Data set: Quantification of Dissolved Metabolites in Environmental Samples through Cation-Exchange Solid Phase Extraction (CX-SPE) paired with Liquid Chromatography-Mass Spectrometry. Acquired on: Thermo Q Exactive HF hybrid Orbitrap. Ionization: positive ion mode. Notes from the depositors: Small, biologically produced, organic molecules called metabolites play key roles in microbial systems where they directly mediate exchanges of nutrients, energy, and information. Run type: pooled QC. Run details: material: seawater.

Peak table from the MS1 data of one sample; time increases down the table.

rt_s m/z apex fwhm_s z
383 152.107 2.1e4 22 -
383 149.014 2.0e4 10 -
383 590.064 1.8e4 28 -
384 398.125 3.2e4 58 -
384 358.163 2.6e4 51 -
384 109.102 2.3e4 31 -
384 108.045 2.1e4 12 -
386 302.139 1.8e4 15 -
387 82.049 1.8e4 24 -
387 354.337 1.1e5 6 -
387 275.278 4.6e4 120 -
387 244.264 2.6e4 44 -
387 137.071 2.3e4 83 -
387 318.300 2.0e4 14 -
388 245.113 2.5e4 44 -
388 216.066 1.9e4 29 -
389 225.033 1.1e5 14 -
389 336.148 4.9e4 161 -
389 156.102 2.9e4 46 -
389 126.077 2.8e4 6 -
389 243.134 2.0e4 10 -
389 178.986 1.9e4 12 -
389 279.159 1.9e4 11 -
390 122.072 1.2e5 6 -
390 140.082 1.2e5 4 -
390 113.108 1.2e5 4 -
390 129.102 1.2e5 4 -
390 103.087 9.7e4 4 -
390 127.087 9.4e4 10 -
390 99.092 9.0e4 5 -
390 151.098 8.6e4 4 -
390 154.098 8.1e4 5 -
390 102.067 7.8e4 4 -
390 139.098 6.3e4 4 -
390 656.253 6.2e4 45 -
390 100.087 5.0e4 4 -
390 145.097 4.9e4 7 -
390 168.113 4.9e4 18 -
390 167.093 4.9e4 49 -
390 117.103 4.8e4 4 -
390 114.067 4.5e4 44 -
390 107.967 4.3e4 8 -
390 131.082 4.2e4 8 -
390 181.109 4.2e4 5 -
390 207.124 4.1e4 6 -
390 175.098 4.1e4 12 -
390 140.118 3.8e4 64 -
390 216.124 3.7e4 16 -
390 141.102 3.7e4 24 -
390 142.098 3.6e4 27 -
390 177.114 3.4e4 27 -
390 202.108 3.2e4 15 -
390 134.071 3.2e4 164 -
390 155.082 3.1e4 79 -
390 153.102 2.9e4 60 -
390 195.088 2.9e4 61 -
390 137.107 2.8e4 101 -
390 181.097 2.8e4 77 -
390 251.223 2.5e4 84 -
390 148.097 2.5e4 16 -
390 100.051 2.3e4 5 -
390 244.118 2.1e4 9 -
390 172.097 2.0e4 10 -
391 136.051 1.5e5 19 -
391 185.165 3.9e4 39 -
391 461.139 3.8e4 30 -
391 225.123 2.2e4 28 -
391 191.129 1.9e4 15 -
392 132.066 2.4e4 16 -
392 158.097 2.2e4 46 -
393 406.204 3.0e4 62 -
393 258.243 1.9e4 7 -
394 294.033 4.4e4 55 -
394 212.165 2.2e4 6 -
394 371.327 2.1e4 13 -
394 120.056 1.9e4 14 -
395 339.621 8.7e4 49 -
395 112.062 3.7e4 16 -
395 252.049 3.6e4 46 -
395 91.042 1.9e4 6 -
395 106.066 1.7e4 7 -
396 105.034 2.1e4 9 -
397 114.055 3.7e4 34 -
397 224.100 2.6e4 81 -
397 194.129 2.1e4 45 -
397 392.192 2.0e4 7 -
397 579.688 1.8e4 6 -
397 82.053 1.7e4 11 -
397 149.014 1.7e4 5 -
398 292.036 1.0e5 55 -
398 503.124 6.4e4 54 1
398 394.190 3.6e4 179 -
398 247.166 2.7e4 41 -
398 467.147 2.6e4 28 -
398 466.991 2.3e4 28 -
398 132.056 2.2e4 15 -
398 121.040 2.1e4 18 -
398 475.144 1.8e4 9 -
399 380.174 6.3e4 227 -
399 505.222 6.1e4 85 -
399 126.078 4.5e4 56 -
399 445.667 3.2e4 40 -
399 251.055 2.8e4 52 -
399 550.709 2.5e4 37 -
399 217.107 1.9e4 10 -
400 78.956 2.6e4 40 -
400 140.107 2.4e4 35 -
400 283.165 2.0e4 33 -
400 113.060 2.0e4 12 -
400 181.109 1.9e4 8 -
400 252.138 1.9e4 14 -
400 95.050 1.8e4 15 -
401 210.074 7.1e4 16 -
401 170.081 2.5e4 18 -
401 161.092 2.3e4 21 -
401 335.159 2.0e4 26 -
401 188.128 2.0e4 28 -
401 164.107 2.0e4 19 -
401 196.097 1.9e4 8 -
401 90.056 1.6e4 9 -
402 108.045 1.8e4 17 -
402 506.039 1.8e4 6 -
402 275.104 1.8e4 9 -
403 110.080 2.3e4 18 -
403 108.081 2.1e4 18 -
404 556.661 3.3e4 23 -
404 220.133 2.6e4 46 -
404 213.160 1.8e4 11 -
404 163.087 1.7e4 9 -
404 289.176 1.6e4 7 -
404 113.084 2.1e4 5 -
404 165.139 1.8e4 23 -
405 154.086 2.5e4 95 -
405 138.969 2.1e4 7 -
406 199.181 9.7e4 45 -
406 668.157 8.0e4 21 -
406 126.055 3.4e4 31 -
406 298.176 2.6e4 38 -
406 189.020 2.3e4 67 -
406 371.229 2.2e4 23 -
406 288.144 2.2e4 20 -
406 198.185 2.1e4 15 -
406 91.042 1.9e4 8 -
406 444.168 1.8e4 15 -
406 182.118 1.8e4 12 -
407 142.080 4.7e4 4 -
407 506.206 3.5e4 84 -
407 382.201 3.2e4 56 -
407 178.108 2.2e4 19 -
407 477.226 1.9e4 8 -
407 150.092 1.7e4 16 -
407 103.956 1.7e4 9 -
408 568.565 2.3e4 12 -
408 105.034 2.1e4 7 -
408 67.030 2.1e4 14 -
408 392.192 1.9e4 8 -
409 422.185 8.7e4 131 -
409 60.082 4.3e4 13 -
409 562.613 2.7e4 14 -
409 422.203 2.3e4 12 -
409 136.076 2.1e4 13 -
409 148.112 1.9e4 28 -
410 257.152 1.1e5 21 -
410 424.186 8.9e4 167 -
410 680.061 5.3e4 10 -
410 446.990 4.7e4 11 -
410 315.158 3.2e4 41 -
410 674.108 3.0e4 13 -
410 646.174 2.2e4 16 -
410 399.972 2.2e4 14 -
410 453.190 2.1e4 37 -
410 240.142 1.9e4 21 -
410 317.171 1.8e4 6 -
410 172.097 1.6e4 20 -
411 195.099 9.6e4 17 -
411 468.972 5.3e4 10 -
411 541.148 3.7e4 20 -
411 252.138 2.9e4 57 -
411 154.050 2.3e4 43 -
411 202.108 2.2e4 14 -
411 368.050 2.1e4 5 -
411 658.079 2.0e4 8 -
411 222.149 2.0e4 24 -
411 182.081 2.0e4 12 -
411 208.097 1.7e4 4 -
412 202.017 7.1e4 9 -
412 142.080 4.6e4 23 -
413 208.170 2.3e4 27 -
413 285.973 2.3e4 10 -
413 82.049 1.7e4 11 -
414 280.121 3.5e4 159 -
414 226.122 3.3e4 62 -
414 290.073 3.2e4 10 -
414 261.955 2.8e4 13 -
414 127.050 2.1e4 12 -
414 209.129 2.0e4 16 -
415 213.094 1.5e5 11 -
415 182.104 1.2e5 17 -
415 138.043 5.4e4 16 -
415 273.147 2.8e4 18 -
415 590.064 2.7e4 38 -
415 169.097 2.4e4 49 -
415 227.661 2.2e4 16 -
415 318.301 1.9e4 6 -
415 209.092 1.9e4 7 -
415 233.915 1.8e4 15 -
416 232.155 2.4e4 31 -
416 168.066 2.3e4 34 -
416 164.093 2.2e4 15 -
416 181.109 2.2e4 7 -
416 101.108 2.0e4 5 -
417 110.080 2.4e4 32 -
417 108.056 2.3e4 17 -
418 669.158 2.7e4 19 -
418 117.103 2.4e4 6 -
418 109.102 2.4e4 13 -
418 100.087 2.3e4 19 -
418 141.114 2.2e4 17 -
418 170.093 2.0e4 8 -
418 179.093 1.8e4 8 -
419 162.113 3.9e4 21 -
419 96.058 2.7e4 160 -
419 451.116 2.4e4 8 -
419 313.143 2.4e4 30 -
419 224.092 2.4e4 7 -
419 138.969 2.3e4 16 -
419 366.211 2.2e4 29 -
419 150.077 2.2e4 10 -
419 94.053 2.0e4 10 -
419 139.073 2.0e4 10 -
420 158.081 3.0e4 170 -
420 164.107 2.1e4 11 -
420 171.084 2.1e4 26 -
420 132.056 1.7e4 14 -
421 261.160 2.5e4 29 -
421 523.232 2.1e4 6 -
422 255.091 1.7e4 7 -
423 202.155 5.5e4 16 -
423 415.132 4.8e4 23 -
423 158.097 2.4e4 10 -
423 453.190 2.0e4 6 -
423 198.112 1.8e4 21 -
424 140.071 2.0e4 35 -
424 208.097 1.9e4 17 -
424 680.480 1.8e4 7 -
424 161.096 1.8e4 17 -
424 113.060 1.7e4 11 -
424 397.398 1.7e4 7 -
425 431.287 3.5e4 14 -
425 331.064 2.9e4 23 -
425 119.090 2.3e4 24 -
425 122.060 2.0e4 21 -
425 163.050 1.9e4 17 -
425 278.903 1.9e4 14 -
425 152.107 1.8e4 13 -
425 178.986 1.8e4 8 -
426 112.062 3.1e4 18 -
426 399.972 2.5e4 9 -
426 120.056 2.3e4 17 -
426 227.183 2.2e4 16 -
426 113.084 1.7e4 11 -
427 521.217 1.9e4 11 -
427 319.055 1.8e4 9 -
427 506.226 1.7e4 9 -
428 143.154 3.4e4 80 -
428 172.153 2.5e4 37 -
428 247.166 2.2e4 10 -
428 198.149 2.1e4 30 -
428 273.147 2.0e4 8 -
428 335.158 1.9e4 19 -
428 220.155 1.9e4 9 -
428 178.108 1.9e4 12 -
428 261.121 1.9e4 16 -
429 105.045 1.2e5 11 -
429 137.027 4.2e4 11 -
429 373.234 3.5e4 22 -
429 358.162 2.9e4 21 -
429 153.066 2.5e4 59 -
430 68.050 2.7e4 88 -
430 82.946 2.0e4 6 -
430 198.186 1.9e4 7 -
430 194.129 1.8e4 11 -
430 314.180 1.8e4 15 -
431 67.030 2.3e4 11 -
431 164.046 2.0e4 10 -
431 279.159 1.9e4 8 -
431 82.049 1.8e4 13 -
433 148.097 3.8e4 26 -
434 142.080 3.6e4 10 -
434 85.052 2.6e4 14 -
434 77.073 2.1e4 14 -
435 213.094 1.4e5 13 -
435 338.161 1.0e5 13 -
435 128.071 8.7e4 32 -
435 435.106 5.6e4 13 -
435 326.057 3.2e4 20 -
435 246.134 2.8e4 41 -
435 163.087 2.1e4 8 -
435 377.054 2.0e4 8 -
435 394.234 2.0e4 8 -
435 166.050 1.6e4 11 -
435 151.144 3.2e4 10 -
435 243.134 2.0e4 11 -
435 245.113 1.9e4 8 -
436 181.034 2.8e4 72 -
436 521.217 2.7e4 12 -
436 164.093 1.9e4 5 -
436 234.185 1.7e4 8 -
437 105.034 2.0e4 7 -
437 139.098 2.0e4 5 -
437 237.076 1.9e4 12 -
437 318.170 1.9e4 12 -
438 657.255 3.3e4 12 -
438 61.068 2.7e4 26 -
438 659.287 2.1e4 9 -
439 133.032 7.9e4 11 -
439 189.066 4.1e4 18 -
439 135.044 2.6e4 23 -
439 422.202 2.2e4 30 -
439 539.227 2.1e4 15 -
439 212.165 2.0e4 11 -
440 105.045 1.3e5 9 -
440 104.053 2.5e4 12 -
440 399.972 2.5e4 10 -
440 208.097 2.1e4 8 -
440 146.118 1.7e4 12 -
441 139.030 7.3e4 13 -
441 116.052 4.2e4 8 -
441 249.124 3.9e4 103 -
441 121.029 2.3e4 56 -
441 134.071 2.1e4 10 -
441 273.147 2.1e4 6 -
441 113.084 2.0e4 11 -
441 182.081 1.8e4 7 -
441 82.049 1.7e4 4 -
442 175.102 1.1e5 10 -
442 228.092 5.1e4 8 -
442 113.048 4.4e4 12 -
442 350.119 2.8e4 10 -
442 506.040 2.4e4 13 -
442 368.601 2.4e4 24 -
442 98.097 2.1e4 25 -
442 95.050 2.0e4 24 -
443 102.067 7.4e4 6 -
443 550.709 5.2e4 33 -
443 180.109 4.0e4 9 -
443 142.098 3.8e4 12 -
443 164.092 3.6e4 11 -
443 153.077 3.6e4 21 -
443 100.087 3.6e4 10 -
443 114.067 3.5e4 80 -
443 319.055 2.9e4 9 -
443 134.118 2.2e4 4 -
444 394.190 3.1e4 11 -
444 140.959 2.3e4 36 -
444 166.050 1.9e4 9 -
445 105.045 1.1e5 5 -
445 256.059 7.7e4 29 -
445 98.091 3.3e4 7 -
445 358.162 2.5e4 12 -
445 229.126 2.2e4 9 -
445 331.202 2.1e4 15 -
446 87.094 1.3e5 12 -
446 84.081 7.7e4 12 -
446 345.121 5.4e4 13 -
446 188.139 4.1e4 9 -
446 323.138 3.3e4 9 -
446 332.139 2.7e4 9 -
446 209.129 2.1e4 9 -
446 167.118 1.8e4 9 -
446 506.225 1.7e4 7 -
446 341.104 1.7e4 7 -
447 152.071 4.0e4 51 -
447 150.113 3.7e4 33 -
447 430.020 3.6e4 38 -
447 185.129 3.0e4 42 -
447 616.264 2.6e4 6 -
447 294.134 2.6e4 32 -
447 226.053 2.5e4 94 -
447 114.055 2.4e4 19 -
448 236.081 4.4e4 50 -
448 299.160 3.8e4 19 -
448 78.956 2.7e4 49 -
448 171.085 2.4e4 8 -
448 335.159 2.3e4 20 -
448 280.121 2.2e4 4 -
449 214.126 5.7e4 39 -
449 281.150 3.3e4 93 -
449 352.172 2.9e4 35 -
449 154.050 2.2e4 6 -
449 105.045 1.2e5 7 -
449 166.975 7.2e4 86 -
449 615.262 7.0e4 138 -
449 111.044 5.2e4 11 -
449 314.042 4.2e4 15 -
449 216.066 3.7e4 38 -
449 406.204 3.3e4 34 -
449 169.097 2.6e4 55 -
449 397.398 2.6e4 20 -
449 372.961 2.5e4 36 -
